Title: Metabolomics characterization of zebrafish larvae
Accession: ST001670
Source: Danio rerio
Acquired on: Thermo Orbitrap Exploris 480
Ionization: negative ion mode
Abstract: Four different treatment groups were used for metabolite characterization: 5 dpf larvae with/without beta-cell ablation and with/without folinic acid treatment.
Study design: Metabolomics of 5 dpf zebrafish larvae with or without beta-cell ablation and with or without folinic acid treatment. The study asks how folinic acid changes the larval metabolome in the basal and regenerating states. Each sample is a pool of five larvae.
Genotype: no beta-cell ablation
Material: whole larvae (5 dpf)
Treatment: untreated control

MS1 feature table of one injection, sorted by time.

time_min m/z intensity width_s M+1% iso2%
2.89 261.134 2.3e5 7 - -
2.89 475.164 2.0e5 4 - -
2.89 172.007 2.0e5 7 - -
2.89 160.025 1.8e5 3 - -
2.89 522.284 1.7e5 4 32 -
2.89 535.315 1.7e5 3 - -
2.89 417.251 1.7e5 3 - -
2.89 857.517 1.6e5 5 - -
2.89 283.636 1.5e5 3 - -
2.89 566.347 1.4e5 3 - -
2.89 459.098 1.3e5 3 - -
2.89 452.278 1.3e5 3 - -
2.89 276.628 1.3e5 3 - -
2.89 432.678 1.2e5 3 - -
2.89 277.122 1.2e5 3 - -
2.89 607.349 1.2e5 3 - -
2.89 248.096 1.2e5 4 - -
2.89 306.056 1.2e5 3 - -
2.89 177.040 1.1e5 3 - -
2.89 602.302 1.1e5 4 - -
2.89 509.300 1.1e5 3 - -
2.89 250.014 1.0e5 6 - -
2.89 215.050 9.8e4 3 - -
2.89 403.197 9.1e4 5 - -
2.89 526.258 9.1e4 3 - -
2.89 279.233 8.7e4 5 - -
2.89 480.273 8.7e4 4 - -
2.89 559.315 8.6e4 3 - -
2.89 389.182 8.3e4 5 - -
2.89 476.278 8.3e4 4 - -
2.89 443.092 8.3e4 3 - -
2.89 538.314 7.6e4 3 - -
2.89 580.361 6.8e4 3 - -
2.89 500.278 6.6e4 3 - -
2.89 106.986 6.3e4 21 - -
2.89 312.113 6.0e4 5 - -
2.89 333.174 5.7e4 3 - -
2.89 436.283 5.5e4 3 - -
2.91 287.143 5.1e5 5 13 -
2.91 586.314 4.5e5 3 35 -
2.91 461.114 4.5e5 5 22 -
2.91 459.141 2.6e5 3 - -
2.91 540.331 2.5e5 4 27 -
2.91 578.346 1.7e5 3 - -
2.91 611.379 1.6e5 4 - -
2.91 257.049 1.4e5 16 - -
2.91 554.346 1.1e5 3 - -
2.91 741.902 1.1e5 3 85 -
2.91 348.157 1.0e5 3 - -
2.91 605.333 9.4e4 5 - -
2.91 745.384 9.2e4 3 - -
2.91 487.081 8.1e4 3 - -
2.91 390.170 7.6e4 3 - -
2.91 606.334 6.7e4 3 - -
2.92 481.247 3.5e5 5 58 -
2.92 467.231 2.2e5 4 - -
2.92 468.238 1.3e5 4 36 -
2.92 720.897 1.2e5 3 74 -
2.92 352.154 1.2e5 5 - -
2.92 407.218 1.1e5 3 - -
2.92 158.082 7.6e4 18 - -
2.93 386.146 3.5e5 4 21 -
2.93 480.239 2.9e5 5 53 -
2.93 134.061 1.9e5 15 - -
2.93 230.071 7.6e4 8 - -
2.94 362.101 3.6e5 10 14 33
2.94 132.868 1.1e5 21 - -
2.94 280.086 8.6e4 33 - -
2.95 278.090 2.5e5 16 - -
2.95 343.206 1.7e5 5 - -
2.95 109.986 1.5e5 34 - -
2.95 357.109 5.7e4 11 - -
2.97 214.028 8.9e4 10 - -
2.98 332.045 3.9e5 10 12 -
2.98 200.129 2.1e5 14 - -
2.98 172.098 1.6e5 17 - -
2.98 178.040 6.1e4 14 - -
3.00 90.019 5.5e5 4 - -
3.00 165.023 8.7e4 7 - -
3.01 170.021 5.1e5 17 - -
3.01 85.030 4.9e5 4 - -
3.01 744.519 4.6e5 18 41 -
3.01 96.970 1.8e5 23 - -
3.01 786.529 1.5e5 18 - -
3.01 87.045 1.5e5 14 - -
3.01 848.544 1.4e5 18 - -
3.01 181.122 1.2e5 12 - -
3.01 246.038 1.1e5 14 - -
3.01 838.553 1.0e5 34 - -
3.01 117.929 1.0e5 29 - -
3.01 321.046 7.9e4 12 - -
3.01 673.481 6.6e4 16 40 -
3.02 150.042 5.5e4 14 - -
3.04 215.020 4.6e5 74 - -
3.04 389.055 2.4e5 19 17 -
3.04 248.005 1.1e5 24 - -
3.04 288.929 1.0e5 20 - -
3.04 100.934 1.0e5 34 - -
3.04 284.934 1.0e5 18 - -
3.04 232.925 7.2e4 6 - -
3.04 159.066 6.9e4 14 - -
3.04 746.525 6.6e4 18 - -
3.04 201.088 5.3e4 21 - -
3.05 861.549 3.2e5 23 - -
3.05 224.060 2.1e5 11 - -
3.05 280.031 1.8e5 31 - -
3.05 298.042 1.3e5 16 - -
3.05 119.035 1.1e5 38 - -
3.05 144.923 9.7e4 29 - -
3.05 203.056 7.8e4 25 - -
3.05 371.044 7.5e4 16 - -
3.05 421.081 7.0e4 18 - -
3.05 787.532 6.4e4 20 - -
3.05 849.548 6.4e4 27 - -
3.06 273.128 2.6e5 19 - -
3.06 127.001 1.2e5 32 - -
3.06 240.871 5.6e4 24 - -
3.08 87.009 5.2e5 21 - -
3.08 117.056 4.3e5 7 - -
3.08 305.052 7.0e4 24 - -
3.08 202.090 6.2e4 6 - -
3.09 308.062 1.2e5 24 - -
3.09 202.066 5.5e4 14 - -
3.10 277.156 2.1e5 6 19 -
3.11 141.019 4.3e5 22 - -
3.11 302.945 6.1e4 16 - -
3.11 229.029 5.5e4 13 - -
3.15 117.056 5.5e5 8 - -
3.15 862.558 2.7e5 27 - -
3.15 117.046 2.3e5 4 11 -
3.15 165.023 1.2e5 27 - -
3.15 164.035 9.7e4 26 - -
3.16 165.041 1.2e5 17 - -
3.16 830.611 7.2e4 33 - -
3.16 318.940 6.3e4 20 - -
3.18 96.977 2.3e5 5 - -
3.19 313.079 2.0e5 17 28 -
3.20 422.113 9.6e4 18 - -
3.20 314.057 8.0e4 14 - -
3.21 274.039 1.7e5 19 16 -
3.21 160.935 7.5e4 39 - -
3.23 282.001 9.1e4 19 - -
3.23 202.091 5.4e4 5 - -
3.24 117.046 2.3e5 5 - -
3.24 325.311 5.5e4 18 - -
3.26 284.992 4.5e5 16 - -
3.26 119.017 7.3e4 32 - -
3.26 173.082 7.2e4 33 - -
3.26 100.961 5.3e4 36 - -
3.27 117.056 5.8e5 8 - -
3.27 99.009 2.6e5 19 - -
3.27 179.038 9.2e4 34 - -
3.27 95.980 6.1e4 18 - -
3.29 162.968 5.4e4 18 - -
3.31 333.029 5.9e4 16 - -
3.34 829.608 1.3e5 32 - -
3.34 137.986 8.1e4 38 - -
3.34 105.038 6.7e4 33 - -
3.35 117.056 6.3e5 3 - -
3.35 170.997 4.3e5 19 - -
3.35 199.025 4.0e5 18 7 -
3.35 155.002 3.5e5 47 - -
3.35 317.019 3.4e5 9 10 -
3.35 436.092 3.1e5 15 29 -
3.35 251.059 2.9e5 21 - -
3.35 248.973 2.7e5 16 - -
3.35 106.041 2.5e5 29 - -
3.35 348.076 2.5e5 24 25 -
3.35 153.992 2.4e5 46 - -
3.35 265.075 2.2e5 23 - -
3.35 232.925 2.2e5 3 - -
3.35 296.992 2.1e5 12 - -
3.35 212.951 2.0e5 14 - -
3.35 863.563 1.9e5 36 37 -
3.35 775.550 1.8e5 22 39 -
3.35 311.296 1.6e5 18 - -
3.35 268.946 1.5e5 3 - -
3.35 94.983 1.5e5 3 - -
3.35 260.041 1.3e5 27 - -
3.35 195.906 1.1e5 3 - -
3.35 154.947 1.1e5 3 - -
3.35 149.995 1.0e5 10 - -
3.35 321.083 9.9e4 21 - -
3.35 196.994 9.7e4 3 - -
3.35 297.244 9.2e4 3 - -
3.35 329.019 9.0e4 16 - -
3.35 174.982 8.9e4 30 - -
3.35 236.953 8.9e4 5 - -
3.35 320.956 8.8e4 31 - -
3.35 218.963 8.6e4 8 - -
3.35 403.070 8.3e4 11 - -
3.35 173.958 8.2e4 5 - -
3.35 228.945 8.1e4 21 - -
3.35 162.982 7.4e4 24 - -
3.35 256.236 7.4e4 16 - -
3.35 244.985 7.2e4 8 - -
3.35 335.099 6.9e4 18 - -
3.35 339.088 6.8e4 30 - -
3.35 832.607 6.1e4 30 - -
3.35 339.327 6.1e4 14 - -
